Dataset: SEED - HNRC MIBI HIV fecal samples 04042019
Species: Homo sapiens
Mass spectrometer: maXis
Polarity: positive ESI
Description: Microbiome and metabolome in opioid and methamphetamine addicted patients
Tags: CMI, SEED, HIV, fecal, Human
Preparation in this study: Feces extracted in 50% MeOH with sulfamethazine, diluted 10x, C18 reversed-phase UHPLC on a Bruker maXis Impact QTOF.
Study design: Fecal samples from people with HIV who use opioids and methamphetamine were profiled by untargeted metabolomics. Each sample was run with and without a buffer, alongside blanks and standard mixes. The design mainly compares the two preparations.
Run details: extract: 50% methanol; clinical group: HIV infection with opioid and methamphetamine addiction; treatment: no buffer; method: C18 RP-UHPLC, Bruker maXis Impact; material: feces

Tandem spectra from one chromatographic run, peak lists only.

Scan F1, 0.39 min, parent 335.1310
84.0784:3 86.0945:3 112.0742:3 136.0581:3 146.0971:2 148.0603:10 152.0522:3 155.1198:3 160.0702:4 162.0942:3 164.0781:3 173.1269:5 182.1148:3 186.0880:5 202.0852:4 204.1000:3 215.0854:3 217.0920:3 220.1189:48 221.1213:7 232.1014:3 233.0923:3 272.1143:3 317.1186:3 318.1466:3 319.1310:4 333.1471:5 335.1292:100

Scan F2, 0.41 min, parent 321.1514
144.1010:2 171.0632:2 201.0728:5 232.0953:2 319.1353:33 321.1512:100

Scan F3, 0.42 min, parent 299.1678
85.0274:49 101.0576:48 109.0742:26 111.0431:60 112.0759:25 134.0590:41 135.0876:24 136.0730:31 143.0701:25 151.0833:31 152.0569:89 158.0874:25 164.0579:31 166.0572:32 178.0707:32 181.0970:59 182.0945:31 190.0729:40 196.0978:26 199.1064:54 206.0653:100 209.1263:69 226.0926:65 234.0606:39 253.1527:34 281.1488:24 297.1184:24 297.1446:58

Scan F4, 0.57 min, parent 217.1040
93.0723:34 103.0541:38 116.0710:41 131.0486:28 137.0336:28 143.0766:30 144.0791:100 146.0619:29 169.0339:28 172.0752:79 173.0787:35 174.0916:55 175.0949:44 176.0728:34 188.0679:84 202.0517:33 217.1038:72

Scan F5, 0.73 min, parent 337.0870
137.0563:7 147.0381:6 165.0501:7 173.0184:8 191.0283:100 192.0320:7 209.0396:10 211.0869:5 229.0924:5 237.0710:16 255.0802:18 257.0768:5 273.0942:6

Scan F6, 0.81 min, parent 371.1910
100.0754:4 112.0761:4 114.0914:2 126.0900:3 130.0847:2 131.0826:3 132.0769:4 165.0675:2 182.0920:2 200.1014:11 207.1117:4 212.0978:2 217.1059:2 222.1180:2 237.1295:2 242.1161:5 250.1178:5 252.1239:2 268.1288:5 271.1361:4 285.1567:2 329.1555:3 337.1395:3 353.1817:7 354.1857:2 369.1644:2 369.1990:3 371.1916:100

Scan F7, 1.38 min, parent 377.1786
136.0758:4 360.1562:4 375.1472:4 377.1778:100

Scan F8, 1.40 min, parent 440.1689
130.0868:6 154.0609:26 175.0274:5 182.0922:100 183.0913:11 200.0677:9 228.0970:89 229.1006:17 253.1073:8 283.0979:7 437.1775:6 437.2292:5 440.1676:75

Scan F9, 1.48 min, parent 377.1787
136.0769:6 162.0545:2 259.1191:3 375.1551:3 377.1777:100

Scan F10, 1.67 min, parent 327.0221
107.0492:17 112.0785:6 129.1014:6 136.0755:6 148.0606:19 156.1014:5 162.0125:43 163.0148:9 190.0065:27 220.1161:47 221.1155:6 233.0130:100 234.0104:12 239.0725:6 247.0254:10 261.0062:41 262.0135:10 264.9852:16 265.9877:7 280.0055:11 297.1139:5 325.1749:19

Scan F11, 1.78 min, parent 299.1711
87.0434:8 110.0959:8 150.1022:5 153.1004:10 154.0952:11 172.1023:3 181.1092:4 182.0926:8 183.0287:4 213.1341:8 281.1604:6 297.1436:10 299.1709:100

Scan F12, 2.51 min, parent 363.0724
97.1024:8 125.0961:5 163.0389:9 165.0878:15 182.0824:11 183.0991:13 202.9617:5 237.1097:16 265.1046:100 266.1072:11 281.0989:8

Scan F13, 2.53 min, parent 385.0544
96.0424:5 130.0859:4 132.9869:5 141.0637:4 198.9640:33 201.0789:4 205.0791:5 222.1170:4 224.9440:13 242.9555:100 243.9593:5 244.9433:6 267.1486:7 283.0825:6 303.0830:9 383.1640:5 385.0539:87

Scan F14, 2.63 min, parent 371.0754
132.9892:5 178.9928:4 181.0781:5 198.9644:35 224.9459:6 242.9547:100 244.9595:5 369.2173:7 371.0741:61

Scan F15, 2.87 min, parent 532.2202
265.0873:6 275.0920:15 293.0812:5 297.1140:6 325.1072:5 458.1217:4 473.1457:100 474.1501:30 475.1508:5 532.2174:10

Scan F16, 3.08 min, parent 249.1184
100.9909:48 117.0380:5 119.0026:17 126.0425:7 135.0482:4 139.0520:38 143.0032:9 145.0172:97 146.0189:4 148.0554:9 150.1284:29 152.0589:10 161.0647:55 163.0294:65 174.0737:11 181.0397:9 183.0786:36 189.0448:100 196.0852:4 205.0919:34 207.0549:60 215.0619:5 225.0629:5 227.1054:37 233.0709:88 234.0755:6 249.1195:31

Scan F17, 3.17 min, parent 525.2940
271.1323:1 525.2947:100

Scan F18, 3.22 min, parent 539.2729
481.2673:17 482.2703:4 483.2711:1 539.2729:100

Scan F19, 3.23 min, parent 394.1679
152.0468:26 180.0779:100 181.0814:8 198.0886:39 394.1679:37

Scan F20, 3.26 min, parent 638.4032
89.0602:7 133.0865:20 177.1127:9 569.3206:100 570.3234:26 571.3243:5

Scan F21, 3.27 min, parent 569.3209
133.0860:1 293.1454:1 569.3215:100

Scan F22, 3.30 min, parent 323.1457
170.0854:4 177.0495:100 178.0350:9 178.0515:10 179.0449:5 203.0656:11 204.0503:6 249.0716:7 267.0830:5

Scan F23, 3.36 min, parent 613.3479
133.0866:1 613.3495:100

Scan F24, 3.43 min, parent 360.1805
83.0872:22 87.0454:18 89.0596:36 99.0431:41 126.0915:49 129.0515:17 133.0877:36 148.0742:23 150.0382:39 151.0404:20 155.0684:21 175.0555:16 180.1052:27 204.0653:25 211.1345:19 218.0810:16 233.0706:30 245.0230:19 287.1527:17 303.1572:21 305.1576:25 323.9920:48 331.1727:22 347.1702:37 349.1849:22 357.1745:15 357.6754:22 360.1797:100

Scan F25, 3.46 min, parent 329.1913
89.0602:100 90.0646:6 122.0582:4 133.0867:47 150.0932:6 173.0807:4 177.1141:30 217.1067:7 227.0619:4 243.1245:4 253.0931:4 284.1281:4

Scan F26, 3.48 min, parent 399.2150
89.0603:20 133.0871:14 173.0816:6 177.1163:4 180.1026:4 189.0457:6 217.1069:6 233.0708:7 261.1332:10 263.0862:3 273.1371:6 287.1544:5 305.1621:15 317.1609:12 331.1758:5 347.1763:4 349.1895:26 350.1895:4 361.1900:15 374.6945:4 375.2011:6 380.1546:5 393.2154:23 394.2194:4 396.2063:16 396.7074:23 397.2082:8 399.2144:100

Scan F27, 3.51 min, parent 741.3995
89.0594:1 133.0871:1 741.3992:100

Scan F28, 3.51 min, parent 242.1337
115.0551:14 116.0628:19 132.0818:4 133.0896:5 151.0324:16 153.0316:6 168.0593:100 169.0624:8 170.0563:25

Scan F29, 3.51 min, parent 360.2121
89.0605:100 100.9907:9 111.0438:9 133.0873:90 144.0783:12 145.0187:32 161.0658:16 163.0289:14 174.0748:20 177.1141:49 183.0807:9 189.0457:47 196.0882:24 205.0921:9 207.0570:21 218.1017:24 221.1411:10 227.1076:8 233.0723:85 240.1149:18 251.0830:31 262.1278:11 277.0979:46 315.1619:12 321.1267:19 331.1755:10 337.1747:30 337.6767:14

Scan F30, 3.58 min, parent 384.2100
87.0457:1 89.0601:18 131.0724:1 133.0870:16 134.0905:1 144.0786:3 145.0191:2 161.0646:1 177.1137:10 180.1046:2 189.0456:2 199.0967:1 207.0560:1 221.1410:3 233.0725:3 234.0763:1 240.1149:2 251.0826:2 260.1288:1 261.1340:1 277.0979:3 287.1517:1 331.1776:1 359.6917:1 381.2032:2 381.7029:7 382.2042:3 384.2099:100
